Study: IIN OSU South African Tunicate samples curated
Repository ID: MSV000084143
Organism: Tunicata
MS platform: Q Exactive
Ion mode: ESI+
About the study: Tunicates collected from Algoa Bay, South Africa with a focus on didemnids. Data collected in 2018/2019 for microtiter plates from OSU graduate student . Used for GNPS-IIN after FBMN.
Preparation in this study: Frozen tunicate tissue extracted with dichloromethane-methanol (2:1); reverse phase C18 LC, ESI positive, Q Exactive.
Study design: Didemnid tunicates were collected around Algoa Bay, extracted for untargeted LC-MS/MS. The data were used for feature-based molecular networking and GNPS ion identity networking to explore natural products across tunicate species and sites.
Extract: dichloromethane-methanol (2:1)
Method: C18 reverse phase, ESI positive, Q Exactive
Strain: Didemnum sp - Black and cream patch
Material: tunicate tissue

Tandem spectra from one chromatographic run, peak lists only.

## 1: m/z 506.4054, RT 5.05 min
mz,intensity
86.096,3
104.107,100
132.102,17
506.405,95

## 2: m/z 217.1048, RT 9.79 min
mz,intensity
80.948,13
90.976,5
97.897,1
132.955,1
160.157,1
217.104,100

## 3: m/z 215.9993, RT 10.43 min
mz,intensity
87.977,100
104.908,2
111.989,2
134.071,2
173.989,70
175.097,4
200.006,2

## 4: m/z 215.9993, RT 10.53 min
mz,intensity
87.977,100
157.027,2
173.989,69
175.097,4

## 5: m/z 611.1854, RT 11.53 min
mz,intensity
91.057,79
95.120,6
104.950,6
114.074,9
149.045,9
167.055,23
217.188,6
239.096,32
240.097,19
269.977,7
285.010,51
286.010,24
299.061,33
300.063,34
344.979,9
355.070,73
356.070,100
374.081,14
416.037,12
418.995,13
419.994,21
470.679,9
611.188,8

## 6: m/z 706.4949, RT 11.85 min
mz,intensity
85.869,4
113.910,4
174.179,3
327.079,10
353.041,4
383.141,24
439.204,57
495.266,100
551.328,53
607.391,50
663.455,34

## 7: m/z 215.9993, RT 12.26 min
mz,intensity
87.977,100
173.989,64

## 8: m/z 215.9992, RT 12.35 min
mz,intensity
87.977,100
173.989,69

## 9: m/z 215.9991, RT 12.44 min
mz,intensity
87.977,100
109.974,2
173.988,62
189.222,2

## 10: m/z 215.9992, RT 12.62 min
mz,intensity
87.977,100
134.071,3
173.988,62
199.098,2

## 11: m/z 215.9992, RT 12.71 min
mz,intensity
87.977,100
173.989,59
175.097,3

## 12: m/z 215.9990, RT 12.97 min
mz,intensity
87.977,100
173.988,63
175.097,3

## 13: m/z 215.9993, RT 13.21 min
mz,intensity
87.977,100
173.988,63

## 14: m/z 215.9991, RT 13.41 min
mz,intensity
87.977,100
173.988,66

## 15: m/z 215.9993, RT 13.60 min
mz,intensity
87.977,100
173.989,64
199.098,2
206.174,2
